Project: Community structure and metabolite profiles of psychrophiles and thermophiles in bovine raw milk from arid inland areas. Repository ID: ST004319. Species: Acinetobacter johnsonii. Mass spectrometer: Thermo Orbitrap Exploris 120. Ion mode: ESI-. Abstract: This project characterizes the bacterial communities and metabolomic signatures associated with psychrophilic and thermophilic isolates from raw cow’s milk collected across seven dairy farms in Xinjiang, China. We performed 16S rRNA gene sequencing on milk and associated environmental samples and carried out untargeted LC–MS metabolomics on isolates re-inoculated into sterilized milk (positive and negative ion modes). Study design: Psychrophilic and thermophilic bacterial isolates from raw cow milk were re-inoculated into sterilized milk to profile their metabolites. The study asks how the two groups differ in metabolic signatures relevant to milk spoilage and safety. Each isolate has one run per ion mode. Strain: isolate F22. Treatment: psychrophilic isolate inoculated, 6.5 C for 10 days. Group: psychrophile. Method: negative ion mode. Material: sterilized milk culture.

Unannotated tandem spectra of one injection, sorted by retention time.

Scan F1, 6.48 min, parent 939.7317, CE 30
           mz    norm. int.
===========================
     400.2945          1000
     365.1847           976
     872.9054           929
     111.5446           827

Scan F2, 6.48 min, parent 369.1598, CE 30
           mz    norm. int.
===========================
     323.3330          1000
     168.9900           814
     323.1552           658
     218.9871           203
     224.8890           154

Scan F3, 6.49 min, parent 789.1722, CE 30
           mz    norm. int.
===========================
     281.2491          1000
     255.2327           801
     116.9291           779
     283.2657           575
     277.2200           484
     152.9960           307
     284.2658           286
     377.0451           256
     523.0966           253
     417.0540           240

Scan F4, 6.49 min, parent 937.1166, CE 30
           mz    norm. int.
===========================
     100.9341          1000
     241.2183           318
     267.2337           236
     144.9240           222
     268.2368           209
     242.2215           154
     116.9291           139
     691.1585           115
     929.3895            90
     849.4747            78

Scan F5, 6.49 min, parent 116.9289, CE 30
           mz    norm. int.
===========================
     116.9290          1000
      99.9261            23

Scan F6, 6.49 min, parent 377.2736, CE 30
           mz    norm. int.
===========================
     328.7508          1000
      63.4505           938

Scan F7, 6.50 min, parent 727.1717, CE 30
           mz    norm. int.
===========================
     311.2965          1000
     279.2341           905
     680.6204           585
     152.9970           566
     521.1182           419
     281.2472           338
     681.6251           282
      78.9597           257
     441.0934           253
     421.0873           216

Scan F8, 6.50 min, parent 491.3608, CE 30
           mz    norm. int.
===========================
     433.2646          1000
     434.2657           130

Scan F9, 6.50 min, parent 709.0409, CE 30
           mz    norm. int.
===========================
     443.0887          1000
     388.9677           685
     463.0987           630
     523.1139           624
     583.3047           529
     403.0791           508
     423.0850           463
     483.1015           429
     241.2188           413
     274.8813           405

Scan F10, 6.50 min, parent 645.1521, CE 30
           mz    norm. int.
===========================
     627.5222          1000
     399.0819           539
     512.1705           507
     513.1693           392
     419.0893           353
     479.1103           290
     379.0752           261
     511.1700           222
     359.0704           203
     459.1029           183

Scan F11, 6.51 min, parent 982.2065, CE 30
           mz    norm. int.
===========================
     255.2333          1000
     116.9288           962
     279.2349           646
     256.2418           633
     645.7068           628

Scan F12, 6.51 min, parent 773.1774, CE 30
           mz    norm. int.
===========================
     281.2494          1000
     283.2652           257
     196.8952           171
     487.0957           169
     467.0889           160
     507.1032           159
     527.1098           133
     447.0810           130
     567.1235           130
     282.2528           122

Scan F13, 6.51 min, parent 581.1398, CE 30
           mz    norm. int.
===========================
     535.1370          1000
     116.9294           689
     553.7173           591
     493.1082           586
      80.9496           552
     256.2402           479

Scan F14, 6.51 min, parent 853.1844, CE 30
           mz    norm. int.
===========================
     303.2342          1000
     283.2657           523
     196.8957           291
     178.8859           212
     541.0848           158
     527.0901           144
     567.1158           144
     421.0505           141
     528.0990           127
     760.1430           121

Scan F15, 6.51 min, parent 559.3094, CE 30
           mz    norm. int.
===========================
     391.2370          1000
     523.2833           531
     261.9423           530
     249.8857           509
     140.8331           489

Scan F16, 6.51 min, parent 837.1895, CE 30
           mz    norm. int.
===========================
     551.1099          1000
     531.1028           907
     571.1157           802
     511.0964           777
     491.0907           574
     631.1326           556
     591.1226           538
     471.0828           465
     611.1248           418
     451.0746           413

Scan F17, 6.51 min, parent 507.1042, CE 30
           mz    norm. int.
===========================
     461.0994          1000
     462.1005           109
     329.0023            66
     347.0123            47
     461.0150            43
     253.8707            33
     502.9837            30
      97.0049            29
      59.0614            28

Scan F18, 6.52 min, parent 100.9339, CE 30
           mz    norm. int.
===========================
     100.9339          1000
      73.0298            18

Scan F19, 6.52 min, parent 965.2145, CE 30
           mz    norm. int.
===========================
     639.1212          1000
     619.1153           996
     599.1080           963
     579.1013           870
     659.1279           798
     559.0961           641
     679.1329           568
     719.1462           513
     539.0880           473
     519.0810           431

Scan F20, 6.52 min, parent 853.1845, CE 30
           mz    norm. int.
===========================
     303.2336          1000
     283.2656           563
     196.8955           429
     567.1046           241
     421.0441           200
     401.0393           193
     527.0907           180
     521.0885           170
     547.0934           165
     508.3437           144

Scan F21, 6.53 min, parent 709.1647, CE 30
           mz    norm. int.
===========================
     463.0960          1000
     443.0880           972
     388.9682           905
     523.1173           836
     541.2528           827
     423.0839           729
     583.3005           658
     403.0780           589
     424.3555           564
     274.8812           528

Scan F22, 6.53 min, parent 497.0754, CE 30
           mz    norm. int.
===========================
     461.0996          1000
     152.8561           306
     436.2229           297
     388.1823           272

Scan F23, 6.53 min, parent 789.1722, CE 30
           mz    norm. int.
===========================
     281.2499          1000
     255.2340           923
     116.9293           725
     277.2190           631
     445.0835           459
     641.0003           372
     283.2659           341
     485.0931           327
     585.1216           301
     282.2549           286

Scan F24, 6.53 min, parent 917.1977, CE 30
           mz    norm. int.
===========================
     116.9290          1000
     612.1089           286
     632.1209           257
     692.1396           249
     591.0990           233
     592.1068           228
     571.1003           216
     672.1356           199
     611.1096           198
     572.1047           193

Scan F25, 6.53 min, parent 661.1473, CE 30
           mz    norm. int.
===========================
     511.1692          1000
     255.2349           469
     241.2181           387
     529.1798           243
     239.2027           155
     139.9231           133
     331.0396           128
     361.0667           120
     232.8908           119
     152.9960           118

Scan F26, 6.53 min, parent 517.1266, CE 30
           mz    norm. int.
===========================
     384.1243          1000
     385.1224           641
     470.2154           402
     498.8676           319

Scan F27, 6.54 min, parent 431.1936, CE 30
           mz    norm. int.
===========================
     431.1940          1000
     178.9110           203
     413.1832           152
     162.9174           129
     177.9044            72
     341.0742            68
     171.7855            42
     258.0917            37

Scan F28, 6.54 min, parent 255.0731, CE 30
           mz    norm. int.
===========================
     255.2335          1000
     255.2064            24
     255.0663             7

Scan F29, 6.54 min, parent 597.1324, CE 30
           mz    norm. int.
===========================
     551.3104          1000
     464.2747           317
     465.2756           312
     506.3217           296
     163.8264           241
     337.3917           217

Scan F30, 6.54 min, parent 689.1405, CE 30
           mz    norm. int.
===========================
     388.9683          1000
     503.0555           288
     389.9670           124
     255.2334            89
     253.2184            69
     241.2189            52
     504.0538            48
      78.9591            47
     521.0756            33
     267.2337            33

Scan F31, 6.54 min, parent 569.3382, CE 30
           mz    norm. int.
===========================
     391.2349          1000
     392.2372           123
     523.3323            46
     505.3226            33

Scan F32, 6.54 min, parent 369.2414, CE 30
           mz    norm. int.
===========================
     323.3336          1000
     323.1554           733
     168.9890           619
     209.0668           495
      67.9597           394
     304.7920           381
      67.8799           361
     322.2114           358

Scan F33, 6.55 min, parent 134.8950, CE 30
           mz    norm. int.
===========================
     134.8951          1000
     134.8685            24
     134.9223             7
     134.9394             6
     134.9165             6

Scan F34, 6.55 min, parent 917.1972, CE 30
           mz    norm. int.
===========================
     116.9290          1000
     611.1198           526
     592.1082           467
     572.1028           420
     485.0637           397
     591.1002           385
     426.0440           331
     631.1191           324
     551.0991           318
     691.1379           317

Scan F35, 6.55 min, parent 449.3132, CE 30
           mz    norm. int.
===========================
     271.0345          1000
     443.3739           730
     115.0905           617
     430.4938           595

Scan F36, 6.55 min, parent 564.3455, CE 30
           mz    norm. int.
===========================
     564.3455          1000
      67.9377            28
     227.7776            27
     234.9211            25

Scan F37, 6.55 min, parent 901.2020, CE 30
           mz    norm. int.
===========================
     575.1100          1000
     595.1140           940
     615.1215           872
     555.1037           749
     535.0958           748
     635.1260           601
     675.1401           583
     515.0891           560
     655.1323           441
     495.0807           435

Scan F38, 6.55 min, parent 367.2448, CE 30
           mz    norm. int.
===========================
     124.7297          1000
      82.9057           984
      63.0133           937
     203.7402           936
      62.6007           842
      53.6220           802
     177.3266           776

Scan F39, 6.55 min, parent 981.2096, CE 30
           mz    norm. int.
===========================
     255.2344          1000
     636.1231           959
     655.1179           848
     596.1015           711
     615.1031           694
     656.1302           637
     116.9291           592
     676.1199           571
     635.1094           568
     735.1383           568

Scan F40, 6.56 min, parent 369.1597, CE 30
           mz    norm. int.
===========================
     323.3329          1000
     168.9902           556
     323.1555           338
     209.0675           253
     171.1542           139
      84.0855           124

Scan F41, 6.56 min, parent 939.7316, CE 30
           mz    norm. int.
===========================
     116.9294          1000
     227.1617           811
     296.9750           739
     841.9802           732
     437.0720           724
     127.9084           712
     407.4945           711
     667.0853           699
     327.3460           684

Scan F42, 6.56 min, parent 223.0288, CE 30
           mz    norm. int.
===========================
     223.0290          1000
      55.0856            14
      77.5909            14
     122.1833            13

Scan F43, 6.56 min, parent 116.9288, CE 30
           mz    norm. int.
===========================
     116.9289          1000
      99.9260            20

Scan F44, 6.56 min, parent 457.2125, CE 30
           mz    norm. int.
===========================
     393.1899          1000
     392.2386           457
     410.2473           401
     411.2486           338
     394.1950            82
     393.2524            77
     445.9343            73
     347.9966            62
     187.0341            57

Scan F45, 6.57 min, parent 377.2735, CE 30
           mz    norm. int.
===========================
     241.0581          1000
     241.3222           820
      96.1664           781

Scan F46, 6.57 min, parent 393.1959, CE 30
           mz    norm. int.
===========================
     393.1965          1000
     375.1867            12
     335.1215             7

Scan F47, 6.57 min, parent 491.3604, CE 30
           mz    norm. int.
===========================
     433.2644          1000
     434.2661           122

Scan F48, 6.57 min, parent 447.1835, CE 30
           mz    norm. int.
===========================
     393.1966          1000
     269.0349           636
     394.1985            93
     270.0378            32
     141.9102            32
      72.9880            29
      63.9048            27

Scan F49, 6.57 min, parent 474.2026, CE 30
           mz    norm. int.
===========================
      61.9886          1000
     456.1686            47
     341.0775            36
     342.0789            29

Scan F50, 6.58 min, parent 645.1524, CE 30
           mz    norm. int.
===========================
     627.5220          1000
     512.1696           602
     399.0824           439
     513.1756           439
     419.0893           330
     199.1714           276
     587.1507           255
     479.1112           235
     379.0749           224
     511.1701           191

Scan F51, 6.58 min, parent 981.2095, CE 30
           mz    norm. int.
===========================
     635.1091          1000
     615.1053           942
     656.1237           938
     616.1088           697
     676.1274           689
     636.1151           672
     255.2343           619
     596.1026           567
     655.1062           564
     695.1313           543

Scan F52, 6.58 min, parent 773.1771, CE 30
           mz    norm. int.
===========================
     281.2492          1000
     283.2651           259
     196.8954           218
     487.0957           128
     116.9288           124
     567.1219           120
     507.1006           112
     282.2532           111
     467.0897           100
     527.1085            92

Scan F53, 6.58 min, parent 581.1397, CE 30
           mz    norm. int.
===========================
     535.1409          1000
     523.0359           690
     404.5956           658
     203.4256           596
     206.2482           566

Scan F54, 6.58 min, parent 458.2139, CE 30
           mz    norm. int.
===========================
     394.1968          1000
     393.1913           421
     395.1956           156
     337.2206            93
     101.1318            76
     411.2525            69

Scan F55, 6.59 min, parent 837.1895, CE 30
           mz    norm. int.
===========================
     531.1029          1000
     551.1095           967
     511.0966           785
     571.1152           779
     471.0826           560
     611.1255           551
     491.0878           530
     591.1210           487
     631.1344           463
     451.0750           432

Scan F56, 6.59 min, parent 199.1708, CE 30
           mz    norm. int.
===========================
     199.1709          1000
     171.8688            25

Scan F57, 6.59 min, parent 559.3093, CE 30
           mz    norm. int.
===========================
     391.2350          1000
     283.1247           468
     559.3114           451
     163.2791           422
     121.7063           413
     372.5501           412
     129.4066           404

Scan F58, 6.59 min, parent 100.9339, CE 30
           mz    norm. int.
===========================
     100.9340          1000
      73.0298            23
      59.0141             9

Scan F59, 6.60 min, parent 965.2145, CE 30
           mz    norm. int.
===========================
     619.1146          1000
     599.1084           876
     639.1212           827
     579.1017           715
     659.1272           704
     679.1342           600
     559.0958           569
     699.1415           484
     739.1553           400
     539.0892           393

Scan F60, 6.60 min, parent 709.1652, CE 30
           mz    norm. int.
===========================
     523.1168          1000
     463.0965           832
     443.0895           676
     541.2492           674
     423.0855           621
     403.0768           508
     241.2205           471
     274.8821           429
     583.3016           413
     483.1081           375

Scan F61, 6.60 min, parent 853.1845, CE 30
           mz    norm. int.
===========================
     178.8847          1000
     196.8958           874
     255.2337           540
     547.1012           488
     709.5131           402
     443.0501           388
     627.1152           381
     134.8950           373
     143.9708           359

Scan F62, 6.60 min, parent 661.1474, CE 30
           mz    norm. int.
===========================
     511.1693          1000
     255.2339           307
     529.1815           248
     241.2182           247
     406.1781           106
     512.1722           101
     152.9962            84
     269.2489            69
     475.0966            56
     407.1837            52

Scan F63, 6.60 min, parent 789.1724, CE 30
           mz    norm. int.
===========================
     283.2665          1000
     116.9292           760
     281.2500           684
     152.9968           592
     279.2356           485
     503.0957           269
     431.1895           266
     103.0407           262
     437.2603           256
     284.2672           222

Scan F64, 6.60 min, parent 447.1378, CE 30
           mz    norm. int.
===========================
     269.0345          1000
     393.1964           683
     362.1503            67
     270.0375            60
     114.0019            53
     331.7552            52
     247.0887            44
      70.0162            43

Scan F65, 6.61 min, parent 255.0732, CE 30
           mz    norm. int.
===========================
      52.5437          1000
     116.3183           825

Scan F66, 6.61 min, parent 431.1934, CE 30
           mz    norm. int.
===========================
     431.1945          1000
     178.9118           279
     413.1845           147
     162.9169           134
     177.9046            78
     341.0740            78
     205.9359            53
     149.1350            46
      52.9249            40
     148.9113            37

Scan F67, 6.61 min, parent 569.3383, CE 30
           mz    norm. int.
===========================
     391.2350          1000
     392.2376           127
     523.3328            49
     505.3243            27

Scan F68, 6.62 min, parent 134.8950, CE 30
           mz    norm. int.
===========================
     134.8951          1000
     134.8669            19
     134.9221             7
     134.9397             6
     134.9167             6

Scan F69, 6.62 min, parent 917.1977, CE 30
           mz    norm. int.
===========================
     116.9290          1000
     671.1312           560
     631.1136           403
     651.1167           370
     611.1056           363
     142.1490           336
     404.8413           270
     115.8996           259
     473.9672           248

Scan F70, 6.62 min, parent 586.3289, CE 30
           mz    norm. int.
===========================
      61.9885          1000
     419.0518           509
     159.0854           247
     461.1006           241
     541.2531            80
     324.2935            64
     135.1606            62
     272.3029            61
      68.0547            60
     363.8837            58

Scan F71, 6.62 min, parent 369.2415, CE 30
           mz    norm. int.
===========================
     323.3333          1000
     168.9903           676
     323.1556           579
     135.0216           382
     208.0305           376
     300.9321           376
     146.1369           364
      81.9847           356

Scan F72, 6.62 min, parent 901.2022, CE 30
           mz    norm. int.
===========================
     595.1154          1000
     575.1081           979
     555.1018           821
     615.1215           811
     635.1273           708
     535.0952           684
     675.1398           612
     655.1350           554
     515.0891           549
     495.0838           547

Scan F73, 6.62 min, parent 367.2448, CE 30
           mz    norm. int.
===========================
     201.7209          1000
     202.5321           819
     102.6804           697

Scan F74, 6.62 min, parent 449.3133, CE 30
           mz    norm. int.
===========================
     393.1976          1000
     132.9968           638
     271.0314           638
      80.9267           428
     183.0156           380
     269.0350           358

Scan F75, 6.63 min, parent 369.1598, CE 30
           mz    norm. int.
===========================
     323.3341          1000
     323.1554           753
     168.9904           708
     209.0666           311
     161.8303           203

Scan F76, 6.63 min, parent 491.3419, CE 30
           mz    norm. int.
===========================
     433.2648          1000
     434.2675           127

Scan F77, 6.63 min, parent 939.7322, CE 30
           mz    norm. int.
===========================
     116.9289          1000
     322.4594           656
     121.4343           556
     478.9999           531

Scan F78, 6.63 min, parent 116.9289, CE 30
           mz    norm. int.
===========================
     116.9290          1000
      99.9261            20

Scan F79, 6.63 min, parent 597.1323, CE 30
           mz    norm. int.
===========================
     551.3065          1000
     506.3260           417
     464.2768           403
     419.2644           365
     507.3212           246
     465.2738           219
     473.9279           215
     447.8127           189

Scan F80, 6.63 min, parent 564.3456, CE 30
           mz    norm. int.
===========================
     564.3448          1000
      78.1392            38
      92.2001            36
     449.6836            33
     205.5139            30

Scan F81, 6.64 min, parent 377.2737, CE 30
           mz    norm. int.
===========================
      70.3129          1000
     323.2900           888
      68.7849           875
      70.5213           837
      70.2830           836
      68.2532           826
     109.3734           826
     163.9239           820
     152.4552           788

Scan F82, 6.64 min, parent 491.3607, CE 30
           mz    norm. int.
===========================
     433.2646          1000
     434.2668           141

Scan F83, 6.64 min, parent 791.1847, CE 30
           mz    norm. int.
===========================
     255.2341          1000
     281.2503           804
     277.2182           670
     116.9291           571
     120.0128           304
     152.9969           259
     244.8038           239
      87.9753           232

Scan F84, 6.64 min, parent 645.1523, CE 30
           mz    norm. int.
===========================
     627.5219          1000
     512.1708           506
     513.1698           413
     399.0823           365
     419.0896           233
     479.1114           176
     511.1676           168
     409.1986           158
     459.1010           141
     425.1982           141

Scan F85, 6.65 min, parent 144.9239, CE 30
           mz    norm. int.
===========================
     100.9340          1000
      42.4068            58
      68.4562            53
      42.5291            53
      58.6775            52
      66.4222            51
     114.6068            51

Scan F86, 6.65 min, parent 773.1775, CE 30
           mz    norm. int.
===========================
     281.2494          1000
     283.2651           244
     196.8954           202
     116.9288           114
     487.0958           111
     282.2527           109
     640.9968           102
     507.1027            96
     567.1224            91
     447.0822            83

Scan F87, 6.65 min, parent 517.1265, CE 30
           mz    norm. int.
===========================
     384.1259          1000
     385.1208           773
     383.1235           588
     470.2159           433
     471.2095           417
     340.2380           376
     163.2027           287
     146.8256           270
     262.1925           251
      56.0463           245

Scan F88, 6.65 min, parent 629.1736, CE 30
           mz    norm. int.
===========================
     461.0991          1000
     583.3001           681
     462.1020           140
     584.3078           115
     393.1972            98
     575.1837            91
     425.1977            73
     409.2034            62
     576.1873            38
     347.0139            33

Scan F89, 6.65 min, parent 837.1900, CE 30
           mz    norm. int.
===========================
     531.1028          1000
     511.0968           903
     571.1156           883
     551.1087           828
     491.0896           748
     611.1286           722
     631.1337           702
     471.0822           638
     591.1223           619
     451.0745           469

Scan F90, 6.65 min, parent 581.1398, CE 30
           mz    norm. int.
===========================
     535.1406          1000
     555.4342           606
     169.1518           573
     155.1687           527
     237.0487           519
     579.2195           493

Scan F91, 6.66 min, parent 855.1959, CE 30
           mz    norm. int.
===========================
     303.2344          1000
     795.6420           887
     283.2647           415
     168.0439           311
     304.2375           164
     529.1059           126
     303.2758           122
     609.1284           103
     116.9288           100
     353.3484            82

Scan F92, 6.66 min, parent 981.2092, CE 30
           mz    norm. int.
===========================
     279.2344          1000
     255.2347           866
     675.1234           516
     281.2481           467
     549.0770           446
     280.2356           445
     655.1146           369
     635.1160           366
     735.1412           358
     256.2373           334

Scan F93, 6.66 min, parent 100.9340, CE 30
           mz    norm. int.
===========================
     100.9340          1000
      73.0298            33
      59.0138            11

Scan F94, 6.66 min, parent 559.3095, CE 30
           mz    norm. int.
===========================
     391.2360          1000
     559.3044           501
     374.4495           401
     288.0231           349

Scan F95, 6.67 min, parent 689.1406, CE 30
           mz    norm. int.
===========================
     388.9682          1000
     503.0545           321
     389.9680           101
     255.2349            69
     253.2187            66
     504.0598            52
      78.9595            41
     241.2184            39
     388.9020            34
     152.9968            33

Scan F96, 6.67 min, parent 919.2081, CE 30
           mz    norm. int.
===========================
     116.9293          1000
     613.1228           701
     593.1168           549
     653.1431           429
     573.1094           425
     741.6038           425
     533.0981           361
     446.0105           337
     553.0964           316
     340.0391           281

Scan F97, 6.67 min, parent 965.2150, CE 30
           mz    norm. int.
===========================
     619.1146          1000
     639.1208           997
     659.1271           906
     599.1083           859
     579.1019           788
     679.1354           634
     559.0947           616
     699.1404           606
     739.1545           492
     719.1464           484

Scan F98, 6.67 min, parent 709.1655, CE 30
           mz    norm. int.
===========================
     541.2529          1000
     583.3025           857
     523.1157           854
     423.0843           730
     443.0910           679
     388.9691           642
     483.1029           594
     274.8808           590
     241.2171           505
     463.0990           460

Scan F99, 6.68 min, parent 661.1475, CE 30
           mz    norm. int.
===========================
     511.1693          1000
     255.2336           332
     529.1801           239
     241.2182           238
     512.1721           125
     152.9962            83
     269.2470            77
     239.2010            56
      78.9594            55
     331.0372            48

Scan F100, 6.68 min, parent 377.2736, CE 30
           mz    norm. int.
===========================
     241.8571          1000
      89.4997           887
      59.9778           872
     113.0312           849

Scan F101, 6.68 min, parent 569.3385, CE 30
           mz    norm. int.
===========================
     391.2349          1000
     392.2372           132
     523.3322            46
     505.3229            31

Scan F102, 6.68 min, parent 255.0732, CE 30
           mz    norm. int.
===========================
     134.4503          1000
      50.3587           832
     166.6598           796
      58.9004           713
      90.2336           640

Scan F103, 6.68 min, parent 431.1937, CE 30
           mz    norm. int.
===========================
     431.1940          1000
     178.9115           202
     413.1847           168
     162.9163           164
     341.0747            81
     100.9343            74
     177.9043            53
     144.9058            47
     299.0266            45
     160.9004            45

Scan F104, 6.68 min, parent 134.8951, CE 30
           mz    norm. int.
===========================
     134.8951          1000
     134.8688            21
     134.9223             7
     134.9397             6
     134.9165             6

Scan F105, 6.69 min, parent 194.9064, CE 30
           mz    norm. int.
===========================
     194.9062          1000
     176.8955           587
     130.9930            70
     153.2180            53
      83.6234            48
      83.5674            44
      99.2892            41

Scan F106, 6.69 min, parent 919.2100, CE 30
           mz    norm. int.
===========================
     116.9290          1000
     741.6080           729
     633.1238           473
     117.9292           411
     513.0907           408
     613.1196           400
     821.6738           342
     593.1165           339
     580.4396           316
     573.1075           311

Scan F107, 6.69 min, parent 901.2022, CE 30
           mz    norm. int.
===========================
     595.1156          1000
     575.1110           977
     555.1031           943
     535.0962           791
     116.9290           730
     615.1222           727
     635.1274           618
     675.1370           584
     515.0887           567
     655.1333           541

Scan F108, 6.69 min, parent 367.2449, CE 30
           mz    norm. int.
===========================
     349.1700          1000
     124.8597           200
      85.9707           197

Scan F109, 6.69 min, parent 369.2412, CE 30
           mz    norm. int.
===========================
     323.3340          1000
     168.9906           351
     323.1568           332
     219.8470           196
      68.0919           173

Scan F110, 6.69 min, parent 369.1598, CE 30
           mz    norm. int.
===========================
     323.3333          1000
     323.1548           548
     168.9899           488
     209.0682           195
     351.1694           142
     350.1721           117
     118.9926            59
     324.1572            48
     191.0571            48
     218.9868            46

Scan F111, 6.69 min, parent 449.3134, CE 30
           mz    norm. int.
===========================
     271.0332          1000
     408.6890           591
      99.9622           523
     146.8837           491

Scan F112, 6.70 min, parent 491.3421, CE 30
           mz    norm. int.
===========================
     433.2647          1000
     434.2658           130

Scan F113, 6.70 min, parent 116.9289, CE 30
           mz    norm. int.
===========================
     116.9290          1000
      99.9261            21

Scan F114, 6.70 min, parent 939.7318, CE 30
           mz    norm. int.
===========================
     116.9287          1000
     139.8884           749
     357.2405           679
     118.0729           638
     286.3332           589

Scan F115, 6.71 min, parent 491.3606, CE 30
           mz    norm. int.
===========================
     433.2644          1000
     434.2666           133

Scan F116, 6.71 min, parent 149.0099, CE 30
           mz    norm. int.
===========================
     149.0101          1000
     106.0050            23
      74.9911            20
      41.9986            17

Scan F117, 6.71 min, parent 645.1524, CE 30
           mz    norm. int.
===========================
     627.5222          1000
     512.1707           292
     513.1688           256
     399.0833           129
     511.1692           120
     255.2333            82
     409.1975            71
     152.9961            59
     419.0857            57
     379.0750            53

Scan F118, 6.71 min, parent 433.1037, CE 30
           mz    norm. int.
===========================
     179.9121          1000
      91.0224           982
